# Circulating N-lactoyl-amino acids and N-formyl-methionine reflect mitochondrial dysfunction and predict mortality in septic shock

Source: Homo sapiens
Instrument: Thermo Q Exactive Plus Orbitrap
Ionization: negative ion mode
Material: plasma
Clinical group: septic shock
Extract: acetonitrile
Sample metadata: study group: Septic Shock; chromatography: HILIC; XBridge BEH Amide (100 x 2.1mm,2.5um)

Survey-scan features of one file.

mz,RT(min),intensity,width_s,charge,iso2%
273.171,3.19,1.0e5,7,-,-
305.127,3.19,8.9e4,5,-,-
763.320,3.21,5.6e5,13,1,-
222.033,3.21,4.8e5,7,-,-
85.030,3.21,3.4e5,25,-,-
363.109,3.21,2.5e5,12,-,-
92.026,3.21,2.3e5,10,-,-
281.114,3.21,2.1e5,8,-,-
136.028,3.21,1.8e5,8,-,-
195.811,3.21,1.6e5,10,-,-
317.066,3.21,1.6e5,14,-,-
224.030,3.21,1.4e5,7,-,-
315.164,3.21,1.4e5,6,-,-
761.304,3.21,1.3e5,15,1,-
112.046,3.21,1.2e5,9,-,-
356.140,3.21,1.1e5,6,-,-
359.077,3.21,1.1e5,10,-,-
187.134,3.21,1.0e5,10,-,-
320.066,3.21,9.4e4,20,-,-
358.137,3.21,9.0e4,5,-,-
181.041,3.23,9.7e5,12,-,-
186.041,3.23,9.5e5,26,-,-
111.020,3.23,6.7e5,7,-,-
245.139,3.23,6.1e5,22,-,-
179.048,3.23,4.1e5,9,-,-
405.132,3.23,4.0e5,12,1,28
170.997,3.23,3.6e5,10,-,-
142.051,3.23,3.3e5,10,-,-
286.925,3.23,3.1e5,8,-,-
288.922,3.23,2.9e5,8,-,-
271.155,3.23,2.5e5,10,-,-
213.017,3.23,2.1e5,13,-,-
202.072,3.23,1.9e5,9,-,-
245.026,3.23,1.9e5,8,-,-
281.084,3.23,1.8e5,8,-,-
197.032,3.23,1.6e5,12,-,-
320.163,3.23,1.6e5,6,-,-
110.025,3.23,1.3e5,13,-,-
167.837,3.23,1.1e5,14,-,-
152.035,3.23,1.0e5,6,-,-
173.057,3.23,9.6e4,13,-,-
385.118,3.23,8.2e4,8,-,-
255.088,3.23,8.1e4,5,-,-
216.124,3.23,7.6e4,13,-,-
257.140,3.23,7.3e4,14,-,-
196.843,3.23,6.8e4,8,-,-
252.946,3.23,6.7e4,6,-,-
236.057,3.23,6.4e4,9,-,-
433.107,3.23,6.2e4,7,-,-
136.892,3.25,8.2e5,17,-,-
135.895,3.25,3.4e5,17,-,-
222.077,3.25,2.5e5,10,-,-
269.140,3.25,2.0e5,8,-,-
148.040,3.25,1.7e5,28,-,-
77.040,3.25,1.7e5,10,-,-
181.070,3.25,1.4e5,12,-,-
132.900,3.25,1.4e5,19,-,-
250.949,3.25,1.4e5,7,-,-
371.105,3.25,1.3e5,14,-,-
132.046,3.25,1.2e5,7,-,-
188.026,3.25,1.1e5,6,-,-
274.085,3.25,1.1e5,10,-,-
271.192,3.25,9.9e4,10,-,-
218.104,3.25,9.7e4,13,-,-
135.971,3.25,9.2e4,7,-,-
387.133,3.25,8.5e4,13,-,-
399.020,3.25,8.4e4,7,-,-
182.032,3.25,7.2e4,15,-,-
123.902,3.25,6.6e4,12,-,-
96.970,3.27,8.9e5,12,-,-
168.078,3.27,5.9e5,9,-,-
113.049,3.27,5.8e5,9,-,-
257.078,3.27,4.3e5,8,-,-
488.193,3.27,2.7e5,12,1,-
206.052,3.27,2.3e5,7,-,-
419.112,3.27,2.3e5,8,-,-
284.775,3.27,1.5e5,8,-,-
294.994,3.27,1.3e5,19,-,-
283.192,3.27,1.0e5,12,-,-
329.161,3.27,9.7e4,12,-,-
74.001,3.27,9.7e4,6,-,-
582.244,3.27,9.0e4,32,-,-
349.141,3.27,9.0e4,10,-,-
271.146,3.27,8.8e4,14,-,-
398.104,3.27,8.7e4,16,-,-
421.108,3.27,8.3e4,7,-,-
366.205,3.27,7.6e4,6,-,-
506.994,3.27,5.7e4,14,-,-
257.151,3.29,8.9e5,9,1,-
263.064,3.29,6.8e5,13,-,-
567.318,3.29,6.6e5,14,-,-
204.055,3.29,6.2e5,7,-,-
150.887,3.29,6.0e5,9,-,-
267.135,3.29,5.8e5,13,1,-
108.902,3.29,3.9e5,27,-,-
98.967,3.29,3.9e5,10,-,-
313.120,3.29,3.6e5,13,1,-
72.993,3.29,3.2e5,7,-,-
110.899,3.29,2.9e5,14,-,-
443.257,3.29,2.9e5,14,-,-
476.183,3.29,2.6e5,12,-,-
262.621,3.29,2.5e5,14,-,-
477.187,3.29,2.5e5,16,-,-
161.009,3.29,2.2e5,15,-,-
154.881,3.29,2.0e5,10,-,-
293.176,3.29,2.0e5,15,-,-
208.845,3.29,1.9e5,12,-,-
172.098,3.29,1.9e5,12,-,-
197.068,3.29,1.8e5,10,-,-
371.138,3.29,1.5e5,14,-,-
179.039,3.29,1.5e5,28,-,-
291.075,3.29,1.5e5,9,-,-
370.098,3.29,1.5e5,9,-,-
389.182,3.29,1.3e5,8,-,-
440.138,3.29,1.3e5,12,-,-
473.157,3.29,1.2e5,14,-,-
208.062,3.29,1.2e5,12,-,-
137.892,3.29,1.1e5,19,-,-
414.232,3.29,9.7e4,12,-,-
271.041,3.29,9.5e4,12,-,-
269.176,3.29,8.9e4,12,-,-
229.039,3.29,8.3e4,5,-,-
478.318,3.29,8.3e4,8,-,-
92.051,3.29,7.8e4,9,-,-
215.015,3.29,7.6e4,16,-,-
275.104,3.29,7.5e4,7,-,-
307.100,3.29,7.0e4,9,-,-
270.075,3.29,6.9e4,6,-,-
387.166,3.29,6.9e4,10,-,-
281.070,3.31,7.8e5,9,1,33
248.096,3.31,7.1e5,14,1,18
371.094,3.31,7.1e5,8,1,9
188.093,3.31,6.8e5,14,1,-
277.083,3.31,6.4e5,13,1,-
152.884,3.31,5.9e5,10,-,-
389.138,3.31,5.3e5,12,-,-
283.109,3.31,4.0e5,13,1,-
285.125,3.31,3.5e5,12,-,-
162.023,3.31,3.1e5,10,-,-
225.065,3.31,3.0e5,7,-,-
270.798,3.31,2.8e5,7,-,-
239.093,3.31,2.7e5,10,-,-
315.135,3.31,2.3e5,14,-,-
266.804,3.31,2.3e5,8,-,-
195.030,3.31,2.1e5,13,-,-
799.296,3.31,2.0e5,6,1,-
117.035,3.31,1.8e5,10,-,-
291.112,3.31,1.8e5,13,-,-
149.025,3.31,1.6e5,9,-,-
391.134,3.31,1.5e5,10,-,-
262.112,3.31,1.5e5,10,-,-
112.014,3.31,1.4e5,10,-,-
292.071,3.31,1.3e5,9,-,-
198.077,3.31,1.3e5,12,-,-
275.036,3.31,1.2e5,13,-,-
149.072,3.31,1.2e5,9,-,-
212.840,3.31,1.2e5,8,-,-
334.118,3.31,1.2e5,7,-,-
329.152,3.31,1.1e5,14,-,-
479.302,3.31,1.1e5,9,-,-
169.834,3.31,1.1e5,14,-,-
286.772,3.31,1.0e5,8,-,-
465.249,3.31,9.8e4,10,-,-
412.216,3.31,9.6e4,16,-,-
227.062,3.31,9.5e4,7,-,-
272.795,3.31,8.2e4,7,-,-
194.082,3.31,8.2e4,9,-,-
186.077,3.31,8.0e4,12,-,-
361.151,3.31,7.9e4,13,-,-
397.151,3.31,7.9e4,12,-,-
301.052,3.31,7.3e4,8,-,-
185.118,3.31,6.1e4,11,-,-
134.037,3.33,1.1e6,12,1,-
119.050,3.33,7.3e5,9,1,-
268.801,3.33,3.9e5,7,-,-
258.992,3.33,3.1e5,12,-,-
257.176,3.33,3.0e5,9,-,-
210.842,3.33,2.6e5,8,-,-
238.109,3.33,2.5e5,20,-,-
265.061,3.33,2.4e5,10,-,-
221.030,3.33,2.4e5,12,-,-
526.248,3.33,1.7e5,12,-,-
603.295,3.33,1.7e5,10,-,-
152.072,3.33,1.5e5,12,-,-
203.129,3.33,1.4e5,10,-,-
167.002,3.33,1.0e5,16,-,-
130.957,3.33,1.0e5,53,-,-
213.041,3.33,1.0e5,13,-,-
90.010,3.33,9.8e4,26,-,-
133.030,3.33,9.0e4,9,-,-
279.112,3.33,7.9e4,6,-,-
282.778,3.33,7.3e4,5,-,-
200.986,3.33,7.0e4,15,-,-
253.145,3.33,6.4e4,13,-,-
249.088,3.35,8.4e5,13,-,-
283.987,3.35,4.9e5,9,-,-
200.035,3.35,4.5e5,7,-,-
107.050,3.35,3.2e5,15,-,-
220.971,3.35,3.1e5,14,-,-
155.046,3.35,2.7e5,20,-,-
321.001,3.35,2.5e5,7,-,-
568.321,3.35,2.4e5,13,-,-
509.276,3.35,2.0e5,9,-,-
174.965,3.35,1.9e5,7,-,-
327.072,3.35,1.5e5,6,-,-
202.032,3.35,1.4e5,7,-,-
222.968,3.35,1.4e5,13,-,-
455.081,3.35,1.3e5,9,-,-
343.995,3.35,1.3e5,10,-,-
445.254,3.35,1.1e5,9,-,-
311.077,3.35,1.0e5,13,-,-
303.035,3.35,9.7e4,8,-,-
607.349,3.35,9.4e4,16,-,-
276.994,3.35,9.4e4,7,-,-
309.102,3.35,8.3e4,14,-,-
140.986,3.35,8.1e4,17,-,-
225.058,3.35,7.2e4,7,-,-
166.836,3.35,6.1e4,11,-,-
87.020,3.35,5.8e4,13,-,-
346.093,3.37,7.5e5,7,1,34
208.935,3.37,4.8e5,12,-,-
315.042,3.37,3.0e5,18,-,-
330.919,3.37,2.7e5,17,-,-
210.932,3.37,2.3e5,11,-,-
367.055,3.37,2.2e5,7,-,-
158.082,3.37,1.9e5,14,-,-
737.787,3.37,1.5e5,6,-,-
158.939,3.37,1.5e5,21,-,-
220.061,3.37,1.5e5,9,-,-
254.939,3.37,1.0e5,20,-,-
444.261,3.37,8.0e4,12,-,-
495.296,3.37,6.9e4,16,-,-
209.934,3.37,6.4e4,11,-,-
344.190,3.37,5.4e4,8,-,-
310.116,3.39,6.8e5,8,1,-
252.942,3.39,2.7e5,22,-,-
246.114,3.39,2.6e5,9,-,-
332.916,3.39,1.5e5,13,-,-
410.292,3.39,8.8e4,9,-,-
251.945,3.39,8.5e4,16,-,-
234.931,3.39,7.5e4,17,-,-
218.122,3.39,7.4e4,6,-,-
314.906,3.39,5.5e4,16,-,-
276.055,3.40,2.5e5,11,-,-
385.028,3.40,1.2e5,8,-,-
435.122,3.40,7.7e4,6,-,-
70.265,3.40,6.4e4,7,-,-
329.923,3.40,5.6e4,16,-,-
387.026,3.40,5.5e4,6,-,-
284.049,3.40,5.5e4,7,-,-
331.078,3.40,5.4e4,6,-,-
282.052,3.42,1.8e5,8,-,-
305.099,3.42,1.5e5,8,-,-
134.074,3.42,1.3e5,8,-,-
253.019,3.42,1.3e5,11,-,-
283.068,3.42,6.5e4,5,-,-
210.060,3.42,5.2e4,8,-,-
185.022,3.44,5.9e5,12,-,-
151.040,3.44,4.3e5,27,-,-
187.020,3.44,2.0e5,12,-,-
330.125,3.44,1.3e5,8,-,-
162.042,3.44,8.2e4,12,-,-
172.958,3.44,7.5e4,19,-,-
114.031,3.46,2.8e5,10,-,-
193.013,3.46,1.8e5,10,-,-
294.148,3.46,9.8e4,8,-,-
158.119,3.46,8.0e4,7,-,-
195.011,3.46,7.0e4,7,-,-
137.036,3.48,4.0e5,11,-,-
248.024,3.48,3.7e5,10,-,-
293.055,3.48,3.4e5,8,-,-
257.078,3.48,3.0e5,8,-,-
97.005,3.48,1.6e5,10,-,-
197.958,3.48,1.4e5,18,-,-
276.932,3.48,6.7e4,17,-,-
222.114,3.48,5.2e4,11,-,-
198.954,3.50,6.1e5,19,-,-
258.921,3.50,2.0e5,19,-,-
295.052,3.50,1.1e5,8,-,-
240.065,3.50,5.6e4,8,-,-
619.289,3.53,8.8e5,5,1,8
599.321,3.53,4.6e5,6,1,-
344.157,3.55,5.3e5,7,2,-
597.305,3.55,3.0e5,6,1,-
411.108,3.55,6.6e4,9,-,-
215.015,3.57,7.6e5,10,1,36
595.289,3.57,2.7e5,5,1,-
222.092,3.57,9.6e4,5,-,-
529.193,3.57,5.9e4,7,-,-
296.100,3.57,5.6e4,15,-,-
535.214,3.57,5.4e4,7,-,-
232.925,3.57,5.1e4,15,-,-
587.288,3.59,3.4e5,7,1,-
355.143,3.59,2.5e5,6,-,-
160.040,3.59,1.9e5,27,-,-
156.067,3.59,1.9e5,24,-,-
205.034,3.59,1.8e5,10,-,-
332.077,3.59,1.4e5,10,-,-
352.994,3.59,1.1e5,10,-,-
278.055,3.59,7.7e4,7,-,-
357.140,3.59,7.5e4,6,-,-
336.662,3.59,6.6e4,15,-,-
334.074,3.59,5.5e4,7,-,-
526.248,3.61,3.6e5,6,1,-
319.166,3.61,9.8e4,6,-,-
199.954,3.61,7.1e4,16,-,-
171.043,3.61,5.2e4,5,-,-
195.114,3.61,5.2e4,5,-,-
140.976,3.63,3.8e5,22,-,-
350.088,3.63,3.4e5,6,1,-
216.029,3.63,1.4e5,10,-,-
384.185,3.63,1.4e5,6,-,-
550.246,3.63,1.0e5,6,-,-
293.066,3.63,9.3e4,6,-,-
611.380,3.63,8.6e4,16,1,-
531.264,3.63,5.6e4,5,-,-
199.038,3.65,8.3e5,16,-,-
72.943,3.65,6.0e5,22,-,-
70.946,3.65,5.3e5,22,-,-
317.151,3.65,4.3e5,6,-,-
462.287,3.65,4.0e5,6,-,-
87.973,3.65,3.0e5,23,-,-
264.626,3.65,2.7e5,7,2,-
201.035,3.65,2.6e5,16,-,-
89.970,3.65,2.0e5,23,-,-
353.127,3.65,1.8e5,5,-,-
193.979,3.65,1.5e5,18,-,-
355.107,3.65,1.3e5,4,-,-
427.091,3.65,1.2e5,6,-,-
288.779,3.65,1.0e5,12,-,-
123.949,3.65,1.0e5,20,-,-
335.135,3.65,9.2e4,8,-,-
229.120,3.65,9.0e4,7,-,-
197.973,3.65,7.9e4,23,-,-
108.920,3.65,6.2e4,17,-,-
837.339,3.65,5.2e4,6,-,-
102.020,3.67,8.5e5,12,1,-
175.098,3.67,7.6e5,6,-,-
264.101,3.67,5.4e5,6,-,-
117.019,3.67,4.9e5,19,-,-
127.051,3.67,4.6e5,7,-,-
128.035,3.67,4.6e5,10,-,-
142.973,3.67,3.8e5,23,-,-
126.031,3.67,3.8e5,12,-,-
138.056,3.67,3.2e5,8,-,-
164.072,3.67,2.6e5,6,-,-
429.242,3.67,2.4e5,6,-,-
127.015,3.67,2.2e5,18,-,-
141.980,3.67,2.1e5,8,-,-
302.115,3.67,2.0e5,5,-,-
629.314,3.67,1.9e5,5,-,-
105.019,3.67,1.6e5,11,-,-
167.066,3.67,1.5e5,11,-,-
314.082,3.67,1.2e5,12,-,-
593.334,3.67,1.2e5,6,-,-
207.078,3.67,1.1e5,5,-,-
99.926,3.67,9.8e4,22,-,-
393.265,3.67,9.2e4,5,-,-
125.946,3.67,9.1e4,22,-,-
353.091,3.67,8.8e4,7,-,-
279.233,3.67,7.9e4,13,-,-
157.051,3.67,6.4e4,13,-,-
257.176,3.69,9.5e5,6,1,-
151.007,3.69,8.9e5,6,-,-
112.986,3.69,8.8e5,16,-,-
158.082,3.69,8.4e5,6,-,-
627.296,3.69,7.6e5,6,1,24
201.113,3.69,7.5e5,7,-,-
297.062,3.69,7.3e5,6,1,-
462.177,3.69,6.8e5,8,1,-
160.842,3.69,6.8e5,7,-,-
162.839,3.69,5.7e5,8,-,-
174.077,3.69,5.4e5,6,-,-
144.067,3.69,5.2e5,6,-,-
116.035,3.69,4.4e5,12,-,-
591.319,3.69,4.0e5,6,1,-
481.245,3.69,3.9e5,7,1,-
112.999,3.69,3.8e5,12,-,-
173.082,3.69,3.7e5,6,-,-
131.035,3.69,3.5e5,16,-,-
288.018,3.69,3.3e5,6,-,-
319.059,3.69,2.5e5,6,-,-
240.984,3.69,2.4e5,5,-,-
243.124,3.69,2.3e5,12,-,-
336.160,3.69,2.3e5,6,-,-
317.115,3.69,1.9e5,6,-,-
335.102,3.69,1.9e5,11,-,-
119.045,3.69,1.6e5,12,-,-
159.066,3.69,1.6e5,11,-,-
237.090,3.69,1.3e5,8,-,-
187.098,3.69,1.2e5,11,-,-
286.115,3.69,1.2e5,7,-,-
350.059,3.69,1.1e5,7,-,-
123.048,3.69,1.0e5,8,-,-
498.154,3.69,9.9e4,5,-,-
185.046,3.69,9.6e4,6,-,-
108.030,3.69,8.0e4,10,-,-
141.031,3.69,6.7e4,14,-,-
249.044,3.71,1.0e6,5,-,-
237.025,3.71,9.9e5,6,-,-
